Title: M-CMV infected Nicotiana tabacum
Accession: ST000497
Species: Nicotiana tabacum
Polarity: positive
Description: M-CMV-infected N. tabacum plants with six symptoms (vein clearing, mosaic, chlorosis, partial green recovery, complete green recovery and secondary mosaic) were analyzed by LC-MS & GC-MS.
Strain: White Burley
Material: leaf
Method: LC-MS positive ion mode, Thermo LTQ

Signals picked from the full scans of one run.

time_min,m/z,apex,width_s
5.56,668.5,2.5e4,6
5.56,228.3,1.5e4,6
5.56,973.5,1.4e4,3
5.57,716.5,3.3e4,5
5.57,761.8,1.6e4,5
5.57,292.3,1.5e4,2
5.57,625.8,1.5e4,4
5.58,320.2,3.1e4,2
5.58,896.4,1.5e4,4
5.59,988.1,2.3e4,5
5.59,738.8,1.7e4,5
5.59,758.2,6.2e4,5
5.59,922.3,1.7e4,4
5.59,921.2,1.7e4,4
5.59,809.9,1.7e4,4
5.60,932.7,3.2e4,35
5.60,299.4,2.9e4,4
5.60,329.5,2.5e4,3
5.60,857.9,2.2e4,6
5.60,843.9,2.1e4,5
5.60,761.3,2.0e4,4
5.60,666.6,1.7e4,12
5.60,762.4,1.6e4,4
5.60,996.1,1.5e4,20
5.61,885.8,4.2e4,7
5.61,878.0,3.4e4,4
5.61,875.8,3.3e4,18
5.61,544.6,3.3e4,2
5.61,337.6,2.9e4,3
5.61,866.2,2.7e4,2
5.61,926.8,2.7e4,3
5.61,863.7,2.5e4,4
5.61,522.6,2.5e4,1
5.61,315.4,2.5e4,4
5.61,948.8,2.5e4,4
5.61,849.8,2.3e4,9
5.61,999.6,2.2e4,6
5.61,717.7,2.1e4,5
5.61,984.2,2.0e4,5
5.61,986.0,1.9e4,7
5.61,515.9,1.8e4,2
5.61,892.8,1.6e4,3
5.61,819.7,1.4e4,15
5.61,338.5,1.4e4,4
5.61,832.0,1.3e4,4
5.61,868.0,1.3e4,5
5.62,91.0,7.0e4,7
5.62,913.6,6.3e4,8
5.62,721.8,6.1e4,6
5.62,496.7,5.7e4,2
5.62,368.6,5.4e4,10
5.62,902.8,4.8e4,18
5.62,711.8,4.7e4,3
5.62,307.5,4.6e4,2
5.62,291.2,3.9e4,2
5.62,628.1,3.8e4,1
5.62,852.2,3.7e4,4
5.62,881.6,3.4e4,5
5.62,893.9,3.3e4,15
5.62,927.9,3.2e4,5
5.62,928.8,3.2e4,3
5.62,924.7,3.0e4,5
5.62,860.8,3.0e4,8
5.62,991.9,2.6e4,4
5.62,811.8,2.4e4,3
5.62,850.9,2.3e4,3
5.62,983.8,2.1e4,9
5.62,631.1,2.1e4,2
5.62,313.4,2.0e4,2
5.62,847.9,1.9e4,5
5.62,429.5,1.9e4,5
5.62,630.0,1.8e4,2
5.62,696.6,1.8e4,11
5.62,951.9,1.6e4,4
5.62,499.2,1.5e4,2
5.62,754.7,1.5e4,5
5.62,982.7,1.4e4,5
5.62,828.7,1.4e4,8
5.62,795.8,1.3e4,6
5.63,913.4,6.2e4,9
5.63,518.5,5.8e4,2
5.63,424.4,3.6e4,2
5.63,662.6,2.7e4,6
5.63,798.2,2.1e4,3
5.63,385.5,1.9e4,3
5.63,783.7,1.6e4,3
5.63,292.3,5.1e4,2
5.63,336.3,3.8e4,2
5.63,928.4,3.7e4,4
5.63,377.5,3.3e4,3
5.63,341.5,2.1e4,7
5.63,378.5,1.7e4,3
5.63,335.4,1.6e4,7
5.63,978.4,1.5e4,6
5.63,730.4,1.4e4,6
5.64,775.8,1.6e4,4
5.64,970.0,1.3e4,3
5.65,270.4,5.6e4,2
5.65,330.2,3.4e4,4
5.65,731.8,1.8e4,2
5.65,730.9,1.5e4,6
5.65,652.5,1.3e4,3
5.65,428.3,1.3e4,5
5.66,346.2,5.2e4,8
5.66,449.6,3.6e4,3
5.66,427.5,2.4e4,3
5.66,350.4,2.2e4,6
5.66,347.4,2.1e4,9
5.66,977.6,1.6e4,3
5.66,394.5,1.3e4,10
5.66,443.6,5.1e4,3
5.66,272.3,3.6e4,3
5.66,953.4,3.1e4,4
5.66,672.3,2.3e4,4
5.66,351.4,2.3e4,6
5.66,355.3,1.3e4,5
5.67,538.2,6.8e4,3
5.67,680.2,3.8e4,4
5.67,743.7,1.4e4,7
5.68,784.7,6.3e4,5
5.68,890.5,3.0e4,14
5.68,851.8,1.9e4,6
5.68,192.2,1.7e4,10
5.68,855.9,1.5e4,4
5.68,834.7,6.0e4,2
5.68,806.8,3.7e4,7
5.68,704.9,3.4e4,6
5.68,708.3,2.6e4,7
5.68,989.7,1.6e4,6
5.68,626.5,1.4e4,11
5.68,612.4,1.3e4,18
5.69,271.3,5.8e4,4
5.69,797.7,5.0e4,3
5.69,295.8,3.2e4,12
5.69,349.5,2.7e4,3
5.69,872.8,2.1e4,6
5.69,802.7,1.5e4,5
5.70,300.5,4.6e4,2
5.70,931.7,4.6e4,27
5.70,787.9,3.4e4,8
5.70,786.7,1.8e4,6
5.70,776.6,1.8e4,10
5.70,381.3,1.7e4,4
5.70,966.6,1.4e4,4
5.70,939.8,1.3e4,5
5.71,831.8,3.4e4,4
5.71,934.8,1.8e4,11
5.71,768.6,1.6e4,5
5.71,766.8,1.6e4,6
5.71,322.4,1.5e4,3
5.71,946.0,1.3e4,4
5.72,900.9,6.5e4,5
5.72,901.9,6.4e4,8
5.72,789.7,6.2e4,4
5.72,878.2,5.2e4,3
5.72,910.7,5.2e4,13
5.72,951.9,4.8e4,3
5.72,834.8,4.7e4,13
5.72,834.1,4.3e4,9
5.72,829.8,4.2e4,2
5.72,680.6,3.3e4,5
5.72,862.2,3.0e4,7
5.72,687.2,3.0e4,5
5.72,824.6,2.8e4,9
5.72,837.1,2.8e4,2
5.72,825.8,2.7e4,7
5.72,891.7,2.6e4,5
5.72,870.8,2.5e4,2
5.72,600.6,2.0e4,3
5.72,950.6,2.0e4,7
5.72,814.7,2.0e4,8
5.72,476.2,2.0e4,3
5.72,922.0,1.8e4,5
5.72,603.4,1.5e4,2
5.72,866.4,1.4e4,4
5.72,770.5,1.4e4,8
5.72,598.7,1.3e4,6
5.72,744.5,1.3e4,16
5.72,256.3,7.3e4,2
5.72,832.2,6.3e4,7
5.72,915.3,5.5e4,2
5.72,289.3,5.4e4,3
5.72,305.4,5.3e4,2
5.72,311.4,3.2e4,2
5.72,568.3,2.3e4,2
5.72,824.8,2.2e4,4
5.72,601.7,2.1e4,2
5.72,809.7,1.6e4,5
5.72,357.4,1.3e4,6
5.74,686.2,5.5e4,5
5.74,885.9,5.0e4,3
5.74,448.3,2.0e4,3
5.75,707.3,5.5e4,13
5.75,881.8,4.8e4,23
5.75,976.7,1.9e4,5
5.75,820.7,1.7e4,13
5.75,884.7,2.2e4,7
5.75,969.8,1.9e4,4
5.75,979.2,1.7e4,3
5.75,947.9,1.5e4,5
5.75,899.9,1.4e4,9
5.76,705.7,6.0e4,4
5.76,282.4,5.7e4,2
5.76,980.9,3.3e4,5
5.76,823.7,2.7e4,7
5.76,933.9,1.8e4,8
5.76,999.0,1.8e4,3
5.77,635.7,6.8e4,3
5.77,86.3,4.8e4,2
5.77,861.7,3.0e4,7
5.77,331.3,2.9e4,2
5.77,835.7,2.6e4,11
5.77,892.2,2.5e4,5
5.77,960.6,2.0e4,2
5.77,964.5,1.7e4,4
5.77,421.3,1.6e4,3
5.78,886.6,5.2e4,15
5.78,681.3,4.4e4,6
5.78,798.7,3.3e4,7
5.78,862.8,2.7e4,10
5.78,810.5,2.1e4,9
5.78,974.6,2.1e4,10
5.78,122.8,3.1e4,4
5.78,975.3,2.4e4,7
5.78,982.1,1.8e4,10
5.78,883.8,1.7e4,10
5.78,949.7,1.7e4,17
5.78,672.6,1.7e4,6
5.78,315.9,1.5e4,4
5.78,731.4,1.3e4,4
5.79,979.9,5.3e4,6
5.79,601.6,2.9e4,2
5.79,917.4,2.0e4,4
5.79,873.9,1.6e4,16
5.79,896.2,1.5e4,6
5.79,844.3,1.3e4,4
5.80,905.1,6.6e4,13
5.80,938.9,2.2e4,4
5.80,609.9,1.5e4,4
5.80,958.0,1.4e4,4
5.81,887.3,5.6e4,4
5.81,906.4,3.9e4,16
5.81,374.3,3.6e4,2
5.81,704.2,2.7e4,5
5.81,379.4,2.5e4,2
5.81,898.7,2.2e4,25
5.81,340.6,2.0e4,3
5.81,228.2,1.8e4,2
5.81,670.5,1.7e4,13
5.81,858.6,1.6e4,4
5.81,375.3,1.6e4,3
5.81,516.4,1.3e4,2
5.81,912.0,6.5e4,4
5.81,887.7,5.2e4,9
5.81,877.8,2.5e4,6
5.81,977.9,1.8e4,3
5.81,828.7,1.6e4,8
5.82,897.8,1.5e4,12
5.82,524.7,1.5e4,3
5.82,614.2,1.5e4,3
5.83,779.8,6.4e4,7
5.83,936.7,4.9e4,2
5.83,846.7,3.0e4,7
5.83,854.8,2.5e4,13
5.83,504.4,2.3e4,2
5.83,705.3,1.9e4,4
5.83,795.8,1.7e4,15
5.83,883.6,1.3e4,8
5.84,836.7,2.1e4,13
5.84,775.2,1.7e4,5
5.84,852.9,2.3e4,11
5.84,917.7,2.1e4,12
5.84,764.8,1.8e4,6
5.84,873.5,1.6e4,4
5.84,408.3,1.4e4,3
5.84,893.0,1.4e4,8
5.84,716.6,1.4e4,4
5.84,670.7,1.3e4,3
5.85,742.5,2.3e4,4
5.85,364.5,1.6e4,4
5.85,962.9,1.6e4,9
5.85,228.3,1.5e4,3
5.85,729.8,1.4e4,4
5.86,766.4,6.3e4,4
5.86,936.0,5.0e4,6
5.86,360.2,4.5e4,4
5.86,851.8,2.3e4,6
5.86,770.5,2.2e4,6
5.86,714.5,2.1e4,4
5.86,928.6,2.0e4,10
5.86,813.8,5.8e4,3
5.86,766.2,5.7e4,3
5.86,941.3,4.2e4,5
5.86,937.4,4.1e4,6
5.86,429.6,3.2e4,3
5.86,920.0,2.6e4,11
5.86,951.9,2.1e4,4
5.86,782.1,2.0e4,6
5.86,464.1,1.8e4,4
5.86,366.6,1.7e4,3
5.86,858.9,1.6e4,8
5.86,160.2,1.4e4,6
5.87,903.1,3.5e4,4
5.87,322.5,1.9e4,2
5.87,925.8,1.7e4,5
5.87,892.4,1.3e4,4
5.88,775.9,6.7e4,4
5.88,936.7,2.9e4,3
5.88,518.4,2.2e4,2
5.88,523.6,1.8e4,3
5.88,998.0,1.3e4,5
5.89,854.4,3.7e4,7
5.89,832.2,1.7e4,4
5.89,731.4,1.5e4,5
5.89,707.8,1.3e4,2
5.90,641.8,3.2e4,3
5.90,300.3,2.3e4,2
5.90,730.3,1.9e4,6
5.90,740.5,1.7e4,5
5.90,895.1,1.5e4,6
5.90,844.6,1.4e4,11
5.90,845.7,1.4e4,12
5.90,95.4,5.7e4,8
5.90,968.6,1.4e4,7
5.90,864.4,1.4e4,6
5.90,643.6,1.4e4,6
5.91,798.5,6.6e4,4
5.91,295.8,2.9e4,12
5.91,741.5,1.3e4,5
5.92,159.0,4.2e4,39
5.92,832.8,2.3e4,2
5.92,765.8,2.1e4,10
5.92,973.7,1.7e4,3
5.92,972.3,1.4e4,5
5.93,568.6,7.4e4,2
5.93,551.5,7.1e4,2
5.93,569.6,4.9e4,2
5.93,673.9,3.0e4,5
5.93,891.8,2.1e4,6
5.93,920.9,2.1e4,7
5.93,567.5,1.3e4,2
5.93,912.0,6.0e4,4
5.93,887.6,3.7e4,3
5.93,811.7,3.3e4,4
5.93,653.9,1.6e4,3
5.93,924.4,1.5e4,5
5.94,967.8,2.8e4,5
5.94,638.5,1.8e4,6
5.94,803.0,1.5e4,4
5.95,685.7,4.1e4,4
5.95,784.7,3.6e4,4
5.95,854.9,2.5e4,4
5.96,905.5,6.3e4,4
5.96,962.4,2.5e4,2
5.96,861.9,2.1e4,6
5.96,859.9,1.8e4,11
5.96,903.1,4.3e4,7
5.96,806.8,4.1e4,4
5.96,679.6,3.3e4,4
5.96,862.7,2.3e4,8
5.96,877.7,2.0e4,4
5.96,885.0,1.7e4,5
5.96,896.8,1.4e4,4
5.96,729.9,1.4e4,4
5.97,934.2,5.5e4,3
5.97,284.5,5.3e4,2
5.97,957.6,2.1e4,2
5.97,766.1,2.1e4,4
5.97,660.6,2.0e4,6
5.97,996.0,1.4e4,3
5.97,639.7,1.3e4,2
5.98,688.5,2.8e4,5
5.98,928.4,2.1e4,3
5.98,693.8,2.1e4,3
5.98,956.6,1.9e4,8
5.98,918.8,1.8e4,5
5.98,579.9,1.8e4,3
5.98,927.8,1.7e4,10
5.98,955.6,1.5e4,12
5.98,880.4,5.1e4,4
5.98,961.9,3.9e4,3
5.98,933.9,3.7e4,10
5.98,866.1,2.0e4,4
5.98,705.1,1.8e4,3
5.99,913.8,4.6e4,8
5.99,865.5,2.7e4,3
6.00,413.4,5.7e4,3
6.00,407.4,3.5e4,3
6.00,613.7,2.0e4,3
6.00,408.3,1.8e4,3
6.00,406.0,1.3e4,3
6.00,893.5,1.3e4,4
6.01,934.6,4.3e4,3
6.02,105.1,2.5e4,15
6.02,371.3,1.9e4,3
6.02,271.4,1.5e4,7
6.03,738.0,6.4e4,3
6.03,705.8,6.0e4,4
6.03,359.4,3.6e4,2
6.03,930.2,2.7e4,4
